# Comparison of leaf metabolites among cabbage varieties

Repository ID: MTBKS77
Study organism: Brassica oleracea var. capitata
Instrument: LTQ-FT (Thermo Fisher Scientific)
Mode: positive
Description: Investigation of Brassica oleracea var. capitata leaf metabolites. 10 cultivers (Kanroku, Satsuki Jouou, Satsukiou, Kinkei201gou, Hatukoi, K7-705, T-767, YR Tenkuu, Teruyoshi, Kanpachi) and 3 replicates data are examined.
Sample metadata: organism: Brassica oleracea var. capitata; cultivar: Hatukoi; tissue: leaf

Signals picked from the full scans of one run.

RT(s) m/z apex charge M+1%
2470 235.180 5.2e5 - -
2472 454.292 8.0e4 1 43
2474 377.041 1.2e5 1 7
2476 380.032 1.9e5 - -
2476 454.293 1.2e5 1 28
2478 378.035 6.7e5 - -
2478 235.180 5.2e5 - -
2478 540.947 8.7e4 - -
2482 338.342 6.8e4 - -
2488 380.032 2.0e5 - -
2496 236.184 9.4e4 - -
2500 377.041 1.1e5 - -
2507 378.035 6.9e5 - -
2507 496.340 2.1e5 1 21
2507 380.032 1.9e5 - -
2507 1120.729 6.4e4 - -
2518 235.180 5.6e5 1 21
2518 380.032 1.9e5 - -
2520 379.038 1.0e5 - -
2526 778.539 1.4e5 1 53
2528 724.492 8.0e4 - -
2536 235.180 5.3e5 - -
2540 380.032 1.9e5 - -
2543 236.184 1.2e5 - -
2553 378.035 6.6e5 - -
2553 709.481 7.8e4 - -
2559 236.184 1.1e5 1 5
2574 236.184 1.2e5 - -
2580 378.035 6.5e5 1 13
2592 380.032 1.9e5 1 23
2594 236.184 1.1e5 - -
2604 378.035 6.7e5 - -
2604 235.180 5.3e5 1 22
2604 685.480 4.1e5 - -
2604 380.032 2.0e5 - -
2604 707.465 2.0e5 - -
2604 687.496 1.1e5 - -
2612 686.484 1.5e5 - -
2614 378.035 6.6e5 - -
2624 378.035 6.8e5 1 14
2624 235.180 5.6e5 - -
2634 702.507 1.3e5 - -
2640 378.035 6.8e5 - -
2642 236.184 1.2e5 - -
2642 712.500 7.6e4 - -
2655 613.483 2.0e5 1 32
2657 378.035 6.6e5 - -
2659 954.616 1.7e5 - -
2665 955.619 9.6e4 1 35
2669 236.184 1.2e5 - -
2671 380.032 2.0e5 - -
2680 378.035 6.8e5 - -
2680 235.180 5.6e5 1 21
2682 711.496 1.3e5 - -
2684 380.032 2.0e5 1 22
2692 236.184 1.3e5 - -
2704 378.035 7.3e5 - -
2704 235.180 5.7e5 1 23
2704 380.032 2.1e5 - -
2704 716.568 8.9e4 - -
2706 708.468 8.6e4 - -
2710 236.184 1.2e5 - -
2712 378.035 6.6e5 - -
2722 236.184 1.2e5 - -
2730 378.035 6.6e5 - -
2744 235.180 5.4e5 - -
2748 378.035 7.1e5 - -
2756 380.032 2.1e5 - -
2758 379.038 9.9e4 - -
2772 377.041 1.3e5 - -
2774 378.035 7.1e5 - -
2778 236.184 1.0e5 - -
2784 380.032 2.1e5 1 20
2787 377.041 1.3e5 - -
2797 236.184 1.3e5 - -
2799 378.035 7.2e5 1 14
2799 235.180 6.0e5 1 22
2803 377.041 1.3e5 - -
2807 756.555 8.1e4 1 59
2826 380.032 2.1e5 - -
2828 235.180 5.7e5 - -
2828 377.041 1.4e5 1 7
2846 235.180 5.9e5 1 22
2846 380.032 2.2e5 1 19
2863 235.180 6.2e5 - -
2865 378.035 8.2e5 1 14
2865 377.041 1.5e5 - -
2869 236.184 1.4e5 - -
2885 235.180 5.8e5 1 20
2885 717.571 1.1e5 1 26
2888 378.035 7.6e5 1 14
2890 235.180 6.1e5 1 4
2890 716.568 2.8e5 - -
2900 380.032 2.2e5 1 21
2902 377.041 1.4e5 - -
2913 378.035 7.0e5 - -
2913 236.184 1.3e5 - -
2939 235.180 5.6e5 1 19
2944 378.035 7.4e5 - -
2945 380.032 2.2e5 1 19
2945 236.184 1.3e5 - -
2954 379.038 1.1e5 - -
2957 235.180 5.9e5 - -
2957 380.032 2.2e5 - -
2957 377.041 1.4e5 - -
2970 236.184 1.1e5 - -
2975 764.531 2.0e5 1 54
2979 235.180 6.1e5 - -
2979 585.451 2.0e5 1 40
2979 747.505 7.3e4 1 57
2981 377.041 1.4e5 - -
2982 378.035 7.6e5 - -
2995 235.180 6.2e5 - -
3007 235.180 5.9e5 - -
3018 378.035 8.2e5 1 14
3018 236.184 1.3e5 - -
3023 732.562 6.6e5 1 41
3025 732.530 6.4e4 1 38
3027 236.184 1.1e5 - -
3031 380.032 2.4e5 - -
3031 377.041 1.6e5 - -
3031 236.184 1.3e5 - -
3031 379.038 1.2e5 - -
3034 236.184 1.2e5 - -
3041 768.563 9.1e4 1 44
3045 380.032 2.4e5 1 3
3052 380.032 2.5e5 - -
3057 235.180 6.3e5 1 2
3063 235.180 6.3e5 - -
3063 380.032 2.4e5 - -
3068 378.035 8.5e5 - -
3079 732.562 5.0e5 1 44
3086 236.184 1.4e5 - -
3088 379.038 1.3e5 - -
3101 236.184 1.6e5 - -
3103 378.035 9.6e5 1 14
3103 377.041 1.7e5 - -
3103 391.284 1.1e5 - -
3106 235.180 7.0e5 - -
3108 391.284 1.1e5 1 34
3113 235.180 6.9e5 - -
3114 378.035 8.9e5 1 15
3116 956.632 6.8e4 1 58
3119 377.041 1.8e5 - -
3122 871.574 1.0e5 1 61
3124 380.032 2.8e5 - -
3124 842.673 1.2e5 1 51
3130 236.184 1.5e5 - -
3140 379.038 1.1e5 - -
3140 615.499 6.2e4 - -
3141 377.041 1.4e5 - -
3141 794.579 7.7e4 1 50
3150 608.307 8.2e4 - -
3152 607.291 2.6e6 1 44
3152 235.180 6.2e5 - -
3152 1213.579 7.2e4 1 97
3153 607.268 3.0e5 1 30
3153 608.271 1.1e5 - -
3153 607.313 1.1e5 1 46
3158 724.372 7.6e4 - -
3162 235.180 6.0e5 1 24
3167 235.180 6.3e5 1 23
3167 1124.684 5.9e5 1 34
3168 380.032 2.3e5 - -
3168 377.041 1.4e5 - -
3176 1123.680 8.9e5 - -
3176 1139.655 1.8e5 1 71
3182 236.184 1.3e5 - -
3183 378.035 7.5e5 - -
3189 380.032 2.1e5 - -
3191 235.180 6.2e5 - -
3191 726.360 1.4e5 1 36
3206 380.032 2.0e5 1 19
3207 378.035 6.9e5 - -
3207 235.180 6.0e5 - -
3221 599.409 8.1e4 1 42
3228 235.180 6.1e5 - -
3228 380.032 1.9e5 - -
3231 378.035 6.3e5 - -
3252 766.547 9.7e4 1 61
3254 378.035 6.2e5 - -
3254 235.180 5.9e5 - -
3261 380.032 1.8e5 - -
3261 236.184 1.3e5 - -
3274 236.184 1.4e5 - -
3286 378.035 6.1e5 - -
3286 377.041 1.1e5 - -
3294 378.035 6.0e5 - -
3294 380.032 1.8e5 - -
3304 376.038 1.7e6 1 16
3304 235.180 8.6e5 1 3
3304 540.612 5.8e5 3 81
3304 1101.700 4.8e5 1 63
3304 380.032 4.4e5 1 19
3304 609.258 3.2e5 1 26
3304 376.034 2.4e5 - -
3304 609.302 1.0e5 1 28
3305 308.000 4.9e5 1 12
3305 236.184 1.7e5 - -
3305 551.351 1.2e5 2 58
3305 609.238 7.9e4 1 21
3305 1360.763 6.8e4 1 108
3307 311.995 1.6e5 - -
3309 311.001 9.0e4 - -
3313 308.001 1.1e6 1 13
3313 311.995 2.8e5 - -
3313 311.001 1.5e5 - -
3313 609.269 1.5e5 - -
3313 235.183 8.3e4 - -
3319 309.995 1.1e5 - -
3320 309.991 1.0e5 - -
3329 308.001 1.2e6 1 13
3329 311.995 2.8e5 1 19
3329 376.039 1.5e5 - -
3329 236.184 8.0e4 - -
3331 311.001 1.5e5 - -
3331 540.947 1.5e5 - -
3331 1101.671 1.2e5 - -
3331 267.951 9.3e4 - -
3331 265.954 9.2e4 - -
3334 810.900 1.9e5 - -
3334 307.994 1.2e5 - -
3334 265.954 9.1e4 - -
3335 310.002 6.6e4 - -
3342 378.035 1.5e5 - -
3342 309.004 1.3e5 - -
3350 265.954 9.2e4 - -
3351 308.001 1.1e6 1 14
3351 311.995 3.0e5 1 16
3351 376.038 2.0e5 - -
3351 811.921 1.6e5 - -
3351 311.001 1.5e5 - -
3351 267.951 9.6e4 - -
3351 811.401 6.8e4 1 23
3351 810.339 6.6e4 2 84
3357 311.001 1.3e5 - -
3364 308.001 1.2e6 1 13
3364 609.271 2.9e5 - -
3369 308.001 1.4e6 1 14
3369 810.375 1.9e5 1 40
3369 810.400 1.7e5 1 44
3369 265.954 1.2e5 - -
3372 376.038 2.2e5 - -
3372 311.001 2.0e5 - -
3372 378.035 1.9e5 1 14
3372 267.951 1.2e5 - -
3373 609.281 3.2e6 1 29
3373 810.417 1.6e6 2 83
3373 309.998 1.1e6 1 11
3373 540.613 2.3e5 3 65
3373 810.876 1.7e5 - -
3373 818.416 1.7e5 2 72
3373 1101.670 1.3e5 - -
3373 625.277 1.3e5 1 29
3373 1103.706 1.2e5 - -
3373 1361.266 1.1e5 - -
3373 236.184 1.1e5 - -
3374 308.002 9.8e5 - -
3374 376.040 1.4e5 - -
3374 265.955 7.8e4 - -
3384 610.275 7.0e4 - -
3385 236.184 7.1e4 - -
3387 378.036 1.3e5 - -
3387 309.004 1.2e5 - -
3388 235.181 3.2e5 1 17
3408 311.001 1.1e5 - -
3408 236.184 6.5e4 - -
